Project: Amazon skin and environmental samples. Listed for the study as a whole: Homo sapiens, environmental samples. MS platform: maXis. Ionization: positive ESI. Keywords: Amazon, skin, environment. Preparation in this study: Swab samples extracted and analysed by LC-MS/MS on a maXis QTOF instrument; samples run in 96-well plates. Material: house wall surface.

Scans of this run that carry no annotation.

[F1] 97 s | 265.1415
109.0671 15.8
133.0960 14.2
136.0456 18.3
152.0715 14.2
165.1072 16.5
167.0723 14.7
171.0347 16.0
175.9707 14.0
194.0970 17.8
203.0724 18.9
205.0148 14.2
209.1256 14.2
213.0102 18.9
221.1201 14.2
222.1056 16.5
223.0428 16.5
223.0933 15.8
229.1136 18.1
249.0779 16.5
249.1504 15.2
255.1256 14.5
265.1390 100.0

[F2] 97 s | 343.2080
140.0749 20.0
141.0979 19.3
149.0905 22.6
159.0986 20.0
161.0781 21.6
163.1004 24.6
181.0571 22.0
181.0824 19.7
183.0984 100.0
184.1063 24.9
194.0887 19.3
211.0909 18.7
222.1115 18.7
223.1289 28.9
224.0653 23.6
224.1070 19.7
235.1226 21.0
259.0558 19.3
261.1495 21.0
326.0792 22.9
341.2594 28.2
341.2805 21.0

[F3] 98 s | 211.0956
95.0489 40.4
99.0450 39.1
107.0831 56.5
125.0608 43.5
125.9851 42.2
130.0868 35.4
133.0982 53.4
134.1048 43.5
135.0781 39.1
142.0583 44.7
153.0911 44.1
155.0796 56.5
165.0893 39.1
167.0694 60.3
172.0841 52.2
175.1156 48.4
179.0936 39.7
192.0667 39.1
193.0985 36.6
193.1427 50.9
195.1037 34.8
211.0919 100.0

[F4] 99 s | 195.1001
83.0203 11.9
89.0613 18.7
100.9903 15.6
109.0670 13.6
135.0456 11.9
136.0730 10.5
137.0281 12.7
139.0743 11.9
142.9719 9.1
149.0200 11.9
149.0661 13.9
160.1081 20.7
166.1638 12.7
167.9805 14.7
170.0533 10.2
171.9980 18.7
172.0762 22.1
172.9875 15.0
176.0708 15.9
177.0932 16.1
177.1355 14.5
195.0972 100.0

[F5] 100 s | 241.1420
99.0439 41.6
109.0670 52.1
114.0898 40.1
149.0952 54.9
163.0775 48.6
177.1037 51.4
179.1467 47.9
181.0931 51.4
183.1008 74.7
183.1495 41.6
196.1380 39.4
196.1797 54.9
200.0946 53.5
201.1928 54.2
205.1239 60.6
207.1372 100.0
218.9996 50.7
219.1261 39.4
219.1968 52.1
224.1366 59.1
224.1783 40.8
239.1527 54.9

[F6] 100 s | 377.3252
133.0868 34.3
142.9814 36.1
151.1193 32.5
193.1149 33.1
195.1203 72.3
199.1003 33.1
203.0519 47.0
208.0689 39.2
209.0865 42.2
218.0739 34.3
221.0800 39.2
222.1144 36.7
225.0394 33.1
241.0951 33.7
259.9909 35.5
263.1224 35.5
268.1347 39.8
269.1275 42.8
281.0974 36.7
286.0553 44.0
359.1429 42.8
377.3231 100.0

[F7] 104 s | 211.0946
95.0857 26.0
113.0179 26.0
125.0610 30.2
127.0741 29.7
130.0865 56.2
145.0307 36.3
148.0412 30.2
149.0643 26.9
151.0387 53.8
152.1033 26.4
153.0561 27.4
153.1299 34.0
167.0733 31.6
169.1291 29.2
177.0922 26.0
179.0989 29.2
188.0925 31.1
190.0661 29.2
193.0984 38.2
193.1579 27.8
195.1231 27.8
211.0938 100.0

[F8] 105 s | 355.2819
108.0521 13.9
167.0697 13.2
167.1031 13.6
180.0927 13.4
181.0880 16.7
183.0644 16.0
183.0981 45.2
184.0007 14.4
184.1043 28.2
185.0999 14.6
196.0963 19.3
199.0723 14.6
207.0808 13.6
227.1319 13.6
247.0645 14.8
249.0622 15.1
295.1819 12.9
316.0308 14.1
319.1237 14.4
321.1369 13.6
325.1357 13.9
355.2814 100.0

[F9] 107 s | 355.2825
95.0877 28.1
113.0559 24.6
155.0449 35.1
165.0407 30.3
178.0734 27.6
181.0843 43.4
183.0983 100.0
195.1009 43.8
197.0821 40.4
207.0665 25.9
209.0853 25.9
212.0856 25.9
226.0635 25.0
248.1656 23.7
253.0278 28.1
294.9530 25.0
310.1599 25.4
329.2242 33.8
331.2292 26.8
332.3155 24.6
353.2467 34.2
355.2824 89.9

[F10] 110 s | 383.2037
133.0845 20.7
159.0007 19.7
183.0983 100.0
209.0774 22.0
212.0972 21.7
213.1105 20.3
219.0526 24.4
221.0668 24.1
223.0942 74.9
224.0954 25.4
225.1118 39.7
226.1131 24.1
227.1228 26.8
238.0121 22.0
239.0253 22.0
252.0737 22.4
253.0088 19.3
273.0498 20.3
313.1218 21.0
341.0591 22.7
341.1435 27.8
359.1994 20.0

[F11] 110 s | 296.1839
109.0650 18.1
114.0927 19.0
125.1074 15.4
143.9863 21.4
145.9971 15.4
149.0564 20.1
153.0561 15.1
173.1078 20.9
181.0845 17.0
183.1002 100.0
183.1441 21.7
188.0706 15.1
200.0412 22.0
205.0318 16.5
208.0661 18.4
209.1169 15.7
232.0508 17.3
244.0551 16.2
257.2542 18.1
277.1337 15.7
277.1996 15.9
285.6890 18.7

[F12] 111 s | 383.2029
95.0644 22.6
114.0940 19.1
143.1074 19.1
173.0267 17.2
180.0926 17.2
183.0996 87.3
183.1360 22.6
185.0863 21.0
196.0322 17.8
197.0606 18.8
205.0887 17.5
222.0854 19.1
223.0922 100.0
225.1093 94.6
240.0991 20.7
243.0561 22.6
245.0717 16.6
267.1265 19.8
273.0629 21.0
303.1209 16.6
307.0202 16.9
381.2838 17.2

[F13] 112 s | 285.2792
89.0623 29.2
91.0546 34.3
96.9245 29.6
114.0580 29.2
114.0884 54.6
115.0900 31.5
155.0922 32.4
155.9721 28.7
156.0838 30.6
161.1008 28.7
183.1092 29.2
184.1140 31.9
188.0570 29.2
213.0537 33.8
223.2150 28.7
232.0296 29.6
239.0406 31.0
243.0500 31.9
244.1515 28.7
266.1430 30.1
267.1591 44.4
285.2818 100.0

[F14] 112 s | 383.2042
161.0175 35.9
167.0671 22.7
183.1005 100.0
184.1020 30.9
185.1107 43.8
192.0914 24.6
195.0638 35.2
203.0582 21.5
209.0865 22.7
211.0943 23.0
217.9976 24.6
218.0270 21.5
223.0952 98.4
224.1021 21.5
225.0454 25.8
225.0763 34.0
225.1112 48.4
237.0806 27.3
263.1257 23.8
279.1277 24.2
301.0513 27.0
360.0892 22.7

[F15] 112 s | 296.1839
103.0794 14.3
109.0650 14.5
133.0639 15.0
147.1018 14.3
147.1177 14.7
149.0248 18.8
153.0955 15.2
172.9614 17.7
173.1366 18.8
176.0840 14.5
183.1001 100.0
185.1513 14.7
186.0830 15.2
205.1315 13.4
207.0150 13.8
207.1380 13.8
209.1208 15.6
227.1079 13.4
247.0958 14.3
258.0968 16.3
275.2520 15.0
296.1848 14.1

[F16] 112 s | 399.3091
125.0007 19.0
130.0971 18.3
183.1023 26.4
187.0741 22.0
199.0765 38.6
206.9950 18.0
211.1053 26.1
225.0752 19.3
225.1130 31.2
236.1052 19.7
239.0883 43.0
239.1254 38.0
241.1059 38.0
242.1056 22.4
253.1069 29.2
257.0375 18.0
260.0551 21.4
267.1477 23.7
299.1625 22.4
300.1792 18.0
337.0690 19.7
399.3085 100.0

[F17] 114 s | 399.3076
125.1008 33.2
178.0708 26.5
183.0990 31.3
199.0760 27.0
199.0860 29.9
209.0786 37.0
213.8380 29.9
225.1081 47.9
239.0881 54.5
241.1074 78.2
253.1038 28.9
259.0463 27.5
266.1788 31.8
273.0598 27.0
299.1594 27.0
303.1315 27.5
307.1459 30.3
311.6673 30.3
327.0385 28.4
364.2320 37.5
380.1941 28.4
399.3093 100.0

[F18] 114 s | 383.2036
115.0751 22.6
130.0813 21.2
155.0771 22.6
183.1003 100.0
204.0453 22.6
209.1142 21.6
211.0988 24.0
216.0268 20.8
221.0789 19.1
223.0951 88.7
224.7950 21.6
225.0771 46.3
225.1092 59.4
234.0083 26.9
265.1484 22.6
271.1251 19.4
303.1834 20.1
316.0345 21.2
319.1948 31.1
341.2355 21.6
381.1560 20.8
381.2181 20.1

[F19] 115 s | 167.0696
95.0519 41.7
107.0995 24.1
116.9702 21.9
122.1039 34.8
125.0986 22.5
126.0677 21.9
126.9644 32.1
130.0858 31.5
136.0526 21.4
136.9933 26.2
137.0538 33.2
139.9805 34.8
143.0338 24.1
143.9989 35.3
145.0332 33.2
148.9740 25.1
149.0241 78.6
149.0602 30.5
149.0784 33.7
149.0978 29.4
149.9778 31.5
167.0675 100.0

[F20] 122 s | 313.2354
85.1018 36.4
94.0823 38.2
106.0753 39.4
113.1341 52.7
133.0616 35.8
149.0176 33.9
153.0881 35.8
155.0449 37.0
157.0838 66.7
183.0285 37.0
183.0981 89.1
185.0755 39.4
190.1182 34.5
209.1514 43.0
232.1023 46.1
233.0664 36.4
243.1212 34.5
266.0606 37.0
282.1283 36.4
311.1900 37.6
311.2251 36.4
313.2353 100.0

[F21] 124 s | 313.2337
95.0838 20.4
109.1003 20.4
138.9852 23.7
149.0607 24.1
179.1069 25.9
183.0979 21.5
183.1334 23.7
203.0583 21.5
204.0141 20.4
209.1141 37.0
213.0218 23.7
226.0785 29.2
242.1149 22.2
245.8879 20.4
266.1819 20.4
275.0541 20.4
289.0422 19.3
294.2126 20.4
296.3169 20.7
309.0056 23.3
311.1445 40.7
313.2334 100.0

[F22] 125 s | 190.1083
105.9648 24.3
107.0872 29.8
112.1110 22.6
113.1342 20.8
125.1009 28.9
130.0882 30.2
131.0900 29.8
133.9759 23.4
139.9812 23.4
144.1010 26.4
145.0999 21.3
146.0621 24.7
155.1104 35.3
157.0889 20.8
162.0055 20.8
166.9824 41.7
167.9739 100.0
168.9767 36.6
170.0482 25.5
171.1033 46.8
173.1194 24.3
190.1112 57.5

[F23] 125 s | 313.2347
85.1037 38.3
122.0402 29.5
135.0804 33.3
145.0308 40.4
155.1079 39.4
179.0724 31.2
179.1017 33.9
179.1416 31.2
181.0250 39.4
195.0621 31.7
197.0831 57.4
199.0752 35.0
215.0666 35.5
220.1369 31.2
229.1137 35.0
231.0496 41.5
254.0694 29.0
269.0114 31.7
272.1212 35.0
293.1532 33.9
294.2094 32.3
313.2353 100.0

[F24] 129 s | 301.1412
133.0869 42.8
137.0601 63.6
143.1121 37.6
165.0843 39.3
167.0441 46.2
167.1109 33.0
174.0588 33.0
178.1187 36.4
183.0994 100.0
185.0649 34.7
199.0781 41.0
208.0949 41.0
217.0098 37.6
223.1617 35.3
231.1374 52.0
243.1205 37.0
267.1528 56.1
273.0370 35.8
273.1214 37.6
285.1049 33.0
285.2862 35.3
301.1384 67.0

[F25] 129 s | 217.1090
97.0401 20.9
97.1008 24.4
101.0594 24.0
111.0460 24.8
139.0769 37.6
141.0937 26.4
143.9960 25.2
155.0747 22.5
155.1069 32.2
159.0636 26.7
173.1080 26.7
174.1086 26.7
176.9320 21.3
183.1034 42.6
189.0782 22.9
193.0185 24.4
194.0058 21.7
198.1535 28.7
199.1200 23.3
199.1454 21.7
201.1148 24.8
217.1051 100.0

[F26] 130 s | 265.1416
97.1009 28.0
100.0835 27.5
115.0752 27.0
125.1343 30.8
127.1101 27.0
137.1308 28.9
143.1029 27.0
158.9934 28.0
162.0866 27.5
177.0882 33.2
191.0653 29.4
207.1111 36.5
223.0398 29.9
225.0397 32.2
225.1149 33.2
230.1441 33.2
236.1666 30.8
244.0524 27.5
246.2375 28.9
249.1595 58.8
263.1293 27.5
265.1414 100.0

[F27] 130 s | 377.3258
84.0433 46.5
113.0582 79.8
119.0175 52.6
127.1483 62.3
133.0870 55.3
159.1013 48.2
163.0574 45.6
176.0605 45.6
176.0790 67.5
181.0855 49.1
203.0868 48.2
216.1409 75.4
221.0524 47.4
233.0698 55.3
239.0164 54.4
253.0661 63.1
267.0197 51.8
295.1856 51.8
327.1215 46.5
335.1852 59.7
355.1930 66.7
377.3223 100.0

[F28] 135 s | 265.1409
95.0830 19.6
113.0581 21.8
113.1321 21.8
129.0517 20.4
158.0597 34.2
161.0706 21.8
167.0660 20.4
186.0695 23.6
192.0006 23.3
197.0269 20.4
198.9041 20.4
202.0172 20.4
223.0854 34.9
225.0412 24.4
227.0720 26.5
235.1020 19.6
235.1318 22.9
241.0613 26.9
247.1240 22.2
248.1438 30.9
251.0931 21.1
265.1400 100.0

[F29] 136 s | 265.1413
141.0932 16.6
165.0178 18.4
173.0844 19.4
175.0279 16.1
179.0697 16.9
189.0972 18.1
189.1273 15.1
195.1010 17.1
203.0838 16.9
206.0808 16.1
209.0337 16.6
221.1202 14.4
223.0993 15.1
225.1618 18.4
231.1403 15.1
244.1050 16.9
246.0969 15.9
249.0183 17.9
249.1646 18.9
255.1352 15.9
257.0719 16.6
265.1422 100.0

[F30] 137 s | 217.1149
109.0982 38.1
111.0819 38.1
127.1212 44.2
138.0889 39.4
139.0770 40.8
139.1165 41.5
147.0825 45.6
155.0647 39.4
158.0821 40.1
158.1146 38.1
176.9292 39.4
177.0562 38.1
182.1286 42.2
182.1474 53.0
183.0696 39.4
183.1002 86.4
191.0706 46.9
194.1164 47.6
194.9455 42.2
195.0787 41.5
199.1097 100.0
201.1478 52.4

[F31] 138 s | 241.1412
99.0439 42.5
109.0608 34.1
109.0996 40.1
112.0855 35.9
123.0785 34.1
124.0845 37.7
125.0976 35.9
165.0484 39.5
180.0625 46.7
181.0823 74.9
183.0151 40.1
183.1446 63.5
183.1711 43.1
187.0602 43.7
196.9909 34.1
199.1004 36.5
200.0525 37.7
204.1106 34.7
207.0637 38.9
223.1304 51.5
229.0534 38.9
241.1432 100.0

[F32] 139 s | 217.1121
95.0885 37.1
109.0670 25.4
109.1044 24.2
111.0819 25.8
127.0741 41.5
129.0584 27.4
130.1561 26.2
136.0502 25.8
139.0732 33.9
141.0923 45.2
155.1142 30.6
158.0826 23.8
159.1035 26.2
167.0363 25.4
174.0927 26.2
181.0780 27.0
181.1033 48.8
181.1224 24.6
183.1009 100.0
197.0356 26.6
199.1079 45.6
199.1396 27.0

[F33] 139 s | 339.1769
97.0322 24.4
131.0808 24.1
149.0273 18.4
151.1047 25.8
161.0655 20.1
166.0790 21.1
171.9824 23.7
176.1025 18.4
180.1113 28.8
181.0848 100.0
182.0991 22.4
183.0946 32.1
193.0791 20.1
206.1178 22.1
209.0771 19.1
216.1456 19.4
235.0921 25.4
249.1626 23.1
269.0406 20.4
304.1880 22.7
321.0585 18.7
337.1055 20.4

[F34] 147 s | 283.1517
89.0623 22.6
111.0714 15.4
111.1175 14.5
127.0383 14.7
146.0957 16.3
157.0141 14.5
165.0944 15.6
165.1404 15.0
168.0656 17.4
177.1101 40.8
177.1700 16.3
182.9989 15.4
188.0789 16.3
211.0360 16.9
239.1390 14.5
241.0217 15.2
241.2094 21.3
263.2354 18.9
265.1430 35.6
267.1670 16.5
276.1201 17.1
283.1517 100.0

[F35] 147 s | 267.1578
95.0833 16.7
97.0670 12.9
97.1047 15.3
131.0876 13.5
157.1113 12.8
163.0268 12.8
164.0564 15.3
166.1177 25.9
173.0524 12.6
187.0932 13.5
189.1245 17.3
192.9880 14.1
194.0665 12.9
205.1212 20.0
207.0637 13.7
222.0671 14.9
225.0007 13.9
233.0907 13.3
249.1172 20.4
249.2254 12.9
250.1207 20.0
267.1562 100.0

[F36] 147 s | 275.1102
97.0664 12.5
129.0674 11.0
136.1131 11.2
137.0661 11.0
152.1058 17.8
154.0918 18.8
162.0408 15.2
172.1336 10.7
176.1236 10.7
181.0795 15.1
182.1018 11.7
184.0735 11.3
191.0376 10.8
198.1179 11.2
215.1429 15.1
231.0922 10.8
233.0938 11.8
238.1931 10.8
241.1429 12.0
252.0516 13.1
257.1481 17.8
275.1089 100.0

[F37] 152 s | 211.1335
85.0645 49.7
99.0432 48.3
99.0835 43.6
101.0963 44.3
109.0630 51.0
113.0560 49.7
118.0262 45.0
121.1020 60.4
122.0665 46.3
133.1006 45.0
136.0851 55.0
146.0549 49.7
147.0826 45.0
151.1144 71.8
152.1093 100.0
153.0894 75.8
169.1233 66.4
170.1208 45.6
177.0140 40.9
177.0933 40.9
193.1181 45.0
209.0567 44.3

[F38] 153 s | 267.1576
83.0856 12.5
109.0631 12.7
125.0610 17.7
127.0728 23.4
133.0985 21.5
137.0586 13.6
153.0908 13.2
166.1180 19.9
167.0699 13.2
171.0818 13.1
183.0987 14.1
189.1248 21.6
191.1013 33.4
206.1039 12.3
209.1162 31.8
231.1325 21.1
232.2269 12.9
249.1107 36.3
249.1425 18.1
251.1688 17.4
265.2555 14.3
267.1558 100.0

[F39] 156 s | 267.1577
93.0696 12.4
99.0454 30.3
119.0869 13.3
131.0536 11.7
134.1017 11.4
139.0534 12.2
139.0744 19.8
149.1027 11.1
159.0285 11.3
161.0959 11.6
173.1024 12.5
191.1092 13.0
209.1167 13.6
213.1293 16.4
220.1016 11.3
249.1123 24.1
249.1496 27.2
249.1879 15.9
250.1185 14.4
250.1474 18.4
251.1671 18.9
267.1566 100.0

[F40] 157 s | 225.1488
95.0459 38.2
95.0831 38.6
109.1009 52.2
123.0785 67.6
123.1159 90.8
139.0791 47.3
139.1137 81.6
147.1150 47.8
167.1075 47.3
173.1473 43.0
179.1146 43.9
181.0511 48.8
189.1239 51.7
206.1159 45.4
207.0686 46.9
207.1403 100.0
208.0749 56.0
208.0938 51.7
209.0825 50.2
209.1177 57.0
209.1536 96.1
215.0346 46.3

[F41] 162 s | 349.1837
85.1055 4.2
86.0951 4.5
111.0883 3.7
146.1198 3.8
155.0327 4.0
183.1040 5.0
185.0795 18.5
186.0863 6.3
187.0918 12.1
209.0787 3.8
211.0771 9.2
234.0602 3.9
249.0217 4.2
252.1340 3.8
275.1074 3.8
278.1292 3.8
293.1176 6.4
313.1643 4.5
329.2179 4.4
333.3004 4.9
347.1667 8.2
349.1833 100.0

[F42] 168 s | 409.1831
120.0673 10.0
151.0828 8.7
175.1121 8.8
183.1002 11.4
184.0790 10.1
193.0504 9.5
196.1298 10.6
209.0792 9.6
210.0813 14.0
213.1060 10.1
222.0820 8.7
223.0930 16.0
225.1095 13.8
239.0897 18.8
249.1046 12.7
258.0235 9.0
275.1631 12.2
329.1054 9.0
349.1825 30.3
391.2104 10.1
407.1910 100.0
409.1866 90.0

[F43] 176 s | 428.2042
104.1068 13.6
137.0980 5.7
147.0678 6.0
154.1254 20.1
172.1333 17.4
184.0731 51.7
197.1289 5.5
215.1397 42.2
216.1437 8.5
225.1102 5.6
237.1267 5.9
239.0949 5.1
245.1369 5.2
245.1459 8.1
251.1297 6.9
254.1041 7.8
267.1554 5.9
369.2404 7.9
410.1907 6.3
411.1735 4.9
426.2252 5.7
428.2046 100.0

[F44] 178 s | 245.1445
97.0991 24.4
123.0768 16.2
125.0983 19.6
127.0787 21.8
127.1107 15.9
140.1096 18.0
154.0950 14.0
158.1212 13.4
166.1206 16.6
167.1066 23.6
171.1010 13.7
182.1217 18.2
193.0875 13.5
209.1264 51.0
209.1512 25.2
210.1225 13.5
211.1302 24.3
227.1359 44.5
228.1222 30.6
229.0686 12.8
229.1288 15.9
245.1453 100.0

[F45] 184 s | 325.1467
135.0781 12.1
143.1102 9.9
157.0668 14.3
162.0599 11.7
163.0725 10.6
165.0912 15.4
167.1072 11.2
175.0739 10.2
189.0922 17.1
190.1004 15.3
197.1194 9.8
201.0912 14.8
204.0945 11.6
240.0815 14.1
241.0842 20.0
267.2673 12.3
297.1461 17.5
307.1361 41.2
308.1387 28.6
309.1669 14.9
323.1448 24.3
325.1446 100.0

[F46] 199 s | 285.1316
93.0704 5.9
97.0675 6.4
119.0543 5.5
123.0503 6.1
138.0978 7.9
141.0895 7.7
151.1128 7.9
153.0907 7.4
167.1020 8.0
179.1097 5.8
183.1000 9.4
199.0640 5.4
209.1177 7.2
244.1506 7.2
249.1487 10.7
251.1279 8.9
265.1841 6.4
266.1440 8.3
267.1620 7.5
267.1826 9.9
269.1346 6.4
285.1307 100.0

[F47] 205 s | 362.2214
89.0593 89.4
90.0614 22.9
102.0663 32.7
107.0831 16.9
111.0727 20.8
133.0855 100.0
137.0631 14.9
155.0988 49.9
162.0699 17.4
171.1015 28.0
173.1158 24.6
177.1125 66.4
189.1109 51.8
199.1292 21.2
217.1056 17.4
221.1398 36.2
255.1786 18.8
283.1734 19.6
326.2311 35.9
345.1581 30.3
360.2404 17.4
362.2240 22.6

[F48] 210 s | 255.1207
119.0853 7.4
123.1165 7.0
135.0874 6.5
145.1003 9.9
149.1321 7.7
163.1472 6.8
172.0961 18.1
179.1038 20.3
183.0663 7.6
183.1578 6.4
184.0710 6.5
187.0830 7.9
191.1022 7.9
207.0038 7.6
213.1236 6.8
216.0912 6.8
218.1211 9.4
219.1012 10.8
237.1496 13.0
239.0885 15.4
239.1268 16.6
255.1216 100.0

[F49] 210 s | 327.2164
107.0872 57.9
109.0651 64.0
123.0814 60.9
125.0949 52.8
137.0609 53.3
149.0944 61.9
167.1040 100.0
173.1338 56.3
179.1037 53.3
185.1298 53.8
205.1228 55.9
209.1545 53.8
211.1398 50.8
224.1608 57.4
225.1083 55.3
291.1956 84.8
293.2119 96.4
309.2142 54.3
311.1261 63.4
325.1590 51.3
325.1983 97.0
327.2117 51.3

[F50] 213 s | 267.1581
99.0443 9.8
107.0832 8.8
116.1076 8.4
137.1331 9.4
145.1026 10.8
150.0961 12.4
165.0905 10.8
165.1253 9.7
181.1215 9.2
205.1204 25.9
206.1267 8.8
207.1405 13.3
209.1209 13.4
221.1187 9.0
231.1389 17.0
248.1003 8.7
249.1492 16.5
249.1781 9.2
250.1603 8.9
251.1281 14.0
251.1956 9.1
267.1568 100.0

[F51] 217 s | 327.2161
85.0626 48.7
93.0702 68.6
99.0449 91.6
107.0854 57.1
109.1034 49.4
121.1013 75.1
123.0799 44.8
123.1155 50.2
125.0957 83.2
127.0746 80.9
142.1223 44.1
143.1056 100.0
147.1142 43.7
149.1319 47.9
165.0883 43.3
183.1045 46.8
203.1463 42.9
275.1961 51.0
291.1947 67.8
309.2050 82.0
325.2030 51.7
327.2140 94.2

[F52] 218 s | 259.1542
99.0460 14.8
117.0907 13.7
125.0987 13.7
126.1370 16.2
127.1079 19.1
139.1125 21.1
140.1197 17.6
163.1589 19.1
171.1155 17.4
177.1225 15.2
182.8996 14.1
186.1142 35.4
188.0599 14.6
200.1315 22.7
203.1278 22.1
215.1316 20.1
231.0830 14.1
239.1669 15.4
241.1448 28.1
242.1770 18.2
243.1555 37.7
259.1515 100.0

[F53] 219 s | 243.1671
99.0432 24.1
111.0806 32.1
127.0709 33.2
152.1158 28.2
156.1358 34.3
181.1226 57.3
182.1046 31.8
182.1524 49.9
183.1492 100.0
189.1329 21.9
191.1049 46.9
197.1163 20.5
198.1486 29.6
200.1642 75.0
201.1699 19.5
207.1384 50.7
208.1398 27.7
209.1159 24.7
209.1476 28.0
225.1510 24.9
227.1288 94.5
231.9663 21.4

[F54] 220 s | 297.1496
99.0825 60.1
107.0880 45.4
109.0648 65.6
119.0864 44.1
125.0978 42.0
127.0746 87.0
133.0655 43.7
135.0843 47.5
161.1328 39.1
167.1430 58.0
191.1077 42.5
211.0761 58.9
211.1337 40.3
225.0926 39.5
227.0649 47.1
256.1842 45.8
261.1817 39.1
263.1298 40.3
263.1680 47.9
277.1578 79.0
279.1429 100.0
281.1761 76.1

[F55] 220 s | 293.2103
93.0719 54.0
94.0438 42.5
99.0430 75.2
99.0844 41.1
123.0444 42.5
123.0814 46.9
125.0928 41.6
135.0796 51.3
149.0939 69.0
153.0914 67.2
153.1325 38.5
159.1164 43.8
165.0902 55.3
165.1258 75.7
193.1595 67.2
211.1348 58.0
257.1907 40.3
275.1631 48.2
275.2001 100.0
277.1509 47.8
277.1727 47.8
291.1213 40.3

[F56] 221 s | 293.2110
85.0652 59.8
99.0416 43.2
99.0822 47.0
109.0994 43.7
111.0841 44.9
123.0805 56.3
125.0959 63.6
133.1002 55.9
149.0936 50.4
153.0898 64.0
165.1271 41.9
167.1432 64.8
175.1127 46.6
175.1458 60.6
191.1111 48.7
211.1348 51.3
217.1590 59.8
219.1385 54.2
257.1936 45.3
275.2008 87.3
277.1536 90.2
293.2135 100.0

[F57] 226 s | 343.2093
91.0547 14.7
97.0637 30.0
107.0848 13.8
113.0603 17.4
113.0972 26.6
127.0749 24.2
137.0966 16.6
151.1098 13.6
165.0886 15.6
171.1197 14.0
173.1142 14.2
181.0485 17.4
191.0682 13.8
207.1433 20.5
267.1563 14.7
289.1766 14.8
307.1841 14.4
325.2037 26.0
327.1797 20.9
341.1561 20.0
341.1924 13.5
343.2092 100.0

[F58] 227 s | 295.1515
97.1018 11.1
107.0482 14.0
111.0829 12.8
127.0743 14.0
127.1140 15.7
153.0899 24.7
158.1074 11.8
169.0873 13.1
179.1072 10.9
209.1187 11.4
211.0844 13.9
234.2048 13.0
261.1908 13.7
276.1983 14.1
277.1498 13.0
277.1786 10.7
278.1614 10.9
279.1379 16.5
279.1665 14.0
279.1934 13.3
293.1721 21.1
295.1528 100.0

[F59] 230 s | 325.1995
99.0443 25.7
113.0890 19.6
119.0848 31.8
121.1016 25.0
125.0990 24.6
149.0913 20.5
155.1066 28.4
161.0952 24.4
163.1136 20.5
167.1071 21.4
171.1208 25.5
173.0969 20.5
177.0961 21.2
225.1312 21.9
273.1423 19.9
289.1784 48.3
291.1909 30.9
306.2082 28.2
307.1667 22.4
307.1931 28.2
309.2040 45.6
325.1983 100.0

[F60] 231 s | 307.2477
95.0859 79.3
97.0643 53.7
109.0646 74.8
131.0507 90.4
145.1211 100.0
153.0957 37.6
163.1107 55.5
167.1063 36.7
173.0950 90.8
181.1229 49.5
187.1133 72.5
189.1258 36.7
195.0956 46.3
233.1623 37.6
239.1025 37.2
243.1818 36.7
249.1064 39.0
265.1736 40.4
289.1778 51.8
290.1335 39.9
291.1995 85.8
307.2463 40.4
